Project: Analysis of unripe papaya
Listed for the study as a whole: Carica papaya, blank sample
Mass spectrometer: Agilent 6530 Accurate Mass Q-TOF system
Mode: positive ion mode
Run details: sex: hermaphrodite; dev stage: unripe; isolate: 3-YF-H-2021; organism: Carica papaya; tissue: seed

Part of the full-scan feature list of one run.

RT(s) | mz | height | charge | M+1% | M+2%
825 | 188.069 | 2.3e4 | 1 | 13 | -
848 | 284.074 | 4.1e3 | - | - | -
855 | 371.214 | 6.1e3 | 1 | 26 | -
859 | 419.243 | 1.8e4 | - | - | -
860 | 418.240 | 8.7e4 | - | - | -
860 | 151.036 | 4.2e3 | - | - | -
880 | 158.963 | 4.5e3 | - | - | -
884 | 346.146 | 1.5e4 | 1 | 19 | -
900 | 307.077 | 5.5e3 | 1 | 18 | -
912 | 130.157 | 1.1e4 | - | - | -
913 | 272.183 | 8.4e3 | 1 | 21 | -
915 | 922.010 | 3.5e4 | - | - | -
925 | 168.048 | 4.8e3 | - | - | -
928 | 376.156 | 4.0e3 | 1 | 20 | -
930 | 392.187 | 6.1e3 | 1 | 23 | -
930 | 213.110 | 4.0e3 | - | - | -
944 | 376.097 | 4.7e3 | - | - | -
946 | 371.141 | 4.1e3 | - | - | -
950 | 256.188 | 1.7e5 | 1 | 15 | 2
951 | 406.167 | 2.4e4 | 1 | 21 | 5
951 | 227.089 | 8.8e3 | - | - | -
969 | 388.251 | 6.3e3 | 1 | 22 | -
975 | 322.119 | 7.1e3 | 1 | 20 | -
978 | 151.036 | 1.2e4 | - | - | -
978 | 306.043 | 4.9e3 | - | - | -
979 | 301.064 | 4.3e3 | - | - | -
979 | 497.106 | 4.5e4 | 1 | 32 | 17
979 | 105.033 | 1.1e4 | 1 | 10 | -
979 | 249.054 | 9.6e3 | - | - | -
979 | 142.031 | 5.6e3 | - | - | -
979 | 393.075 | 5.5e3 | - | - | -
979 | 88.039 | 1.4e4 | - | - | -
979 | 529.049 | 7.5e3 | - | - | -
979 | 123.043 | 5.4e3 | - | - | -
979 | 238.069 | 1.1e6 | 1 | 12 | 2
979 | 260.051 | 6.8e4 | 1 | 13 | 3
979 | 734.162 | 3.1e4 | 1 | 51 | 31
979 | 276.024 | 1.8e4 | 1 | 13 | 10
979 | 750.139 | 1.5e4 | 1 | 37 | 13
979 | 513.078 | 7.6e3 | 1 | 25 | 11
979 | 116.033 | 7.1e3 | - | - | -
979 | 192.063 | 4.0e3 | - | - | -
980 | 159.543 | 5.2e3 | - | - | -
980 | 220.058 | 5.2e4 | 1 | 13 | 2
980 | 257.057 | 7.5e3 | - | - | -
981 | 257.064 | 6.5e3 | - | - | -
981 | 194.079 | 8.8e3 | 1 | 16 | -
982 | 193.077 | 4.4e3 | - | - | -
985 | 508.126 | 6.8e3 | 1 | 24 | -
985 | 319.204 | 4.6e3 | 1 | 12 | -
989 | 328.209 | 1.7e4 | 1 | 12 | -
991 | 328.711 | 7.3e3 | - | - | -
992 | 136.074 | 4.4e4 | - | - | -
993 | 137.078 | 4.6e3 | - | - | -
993 | 432.276 | 6.7e3 | - | - | -
1003 | 246.176 | 6.2e3 | 2 | 38 | -
1005 | 291.084 | 4.2e3 | - | - | -
1011 | 292.079 | 5.9e3 | 1 | 21 | -
1011 | 127.023 | 4.7e3 | - | - | -
1014 | 476.303 | 5.1e3 | 1 | 27 | -
1021 | 266.173 | 1.6e4 | 2 | 36 | -
1021 | 531.339 | 1.3e4 | 1 | 36 | 8
1026 | 252.084 | 1.2e4 | 1 | 18 | -
1035 | 246.176 | 9.8e4 | 2 | 32 | -
1035 | 491.344 | 1.1e5 | 1 | 30 | 6
1043 | 247.184 | 2.7e4 | 2 | 29 | -
1045 | 493.357 | 4.2e3 | 1 | 23 | -
1046 | 491.344 | 2.6e4 | 1 | 36 | -
1047 | 246.176 | 2.3e4 | 2 | 36 | -
1048 | 407.287 | 5.2e3 | - | - | -
1048 | 238.179 | 1.5e6 | 2 | 32 | -
1048 | 220.168 | 7.6e3 | 1 | 19 | -
1048 | 475.350 | 9.1e5 | 1 | 33 | 5
1049 | 192.064 | 4.6e3 | 1 | 12 | -
1054 | 127.071 | 6.8e3 | - | - | -
1057 | 478.358 | 6.8e3 | 1 | 11 | -
1058 | 475.350 | 1.0e6 | 1 | 33 | -
1058 | 238.179 | 1.2e6 | 2 | 32 | -
1058 | 220.167 | 5.8e3 | 1 | 16 | -
1059 | 477.356 | 5.4e4 | - | - | -
1059 | 407.287 | 4.7e3 | - | - | -
1064 | 252.157 | 1.0e4 | 1 | 22 | -
1065 | 355.147 | 8.6e3 | 1 | 18 | -
1070 | 238.179 | 3.3e5 | 2 | 29 | -
1070 | 475.350 | 4.5e5 | 1 | 29 | 5
1082 | 374.141 | 4.8e3 | 1 | 19 | -
1088 | 341.168 | 4.1e3 | - | - | -
1091 | 245.168 | 1.5e4 | 2 | 33 | -
1094 | 251.186 | 1.2e4 | 2 | 39 | -
1094 | 501.364 | 7.2e3 | 1 | 33 | -
1096 | 271.054 | 4.2e3 | 1 | 19 | -
1096 | 238.679 | 4.9e3 | - | - | -
1097 | 183.183 | 7.6e3 | - | - | -
1097 | 168.047 | 7.1e3 | - | - | -
1103 | 477.364 | 1.5e4 | - | - | -
1104 | 239.186 | 1.7e4 | 2 | 33 | -
1104 | 501.364 | 5.8e3 | 1 | 36 | -
1104 | 478.367 | 5.1e3 | 1 | 21 | -
1104 | 251.184 | 9.9e3 | 2 | 33 | -
1118 | 457.117 | 5.7e4 | 1 | 24 | 13
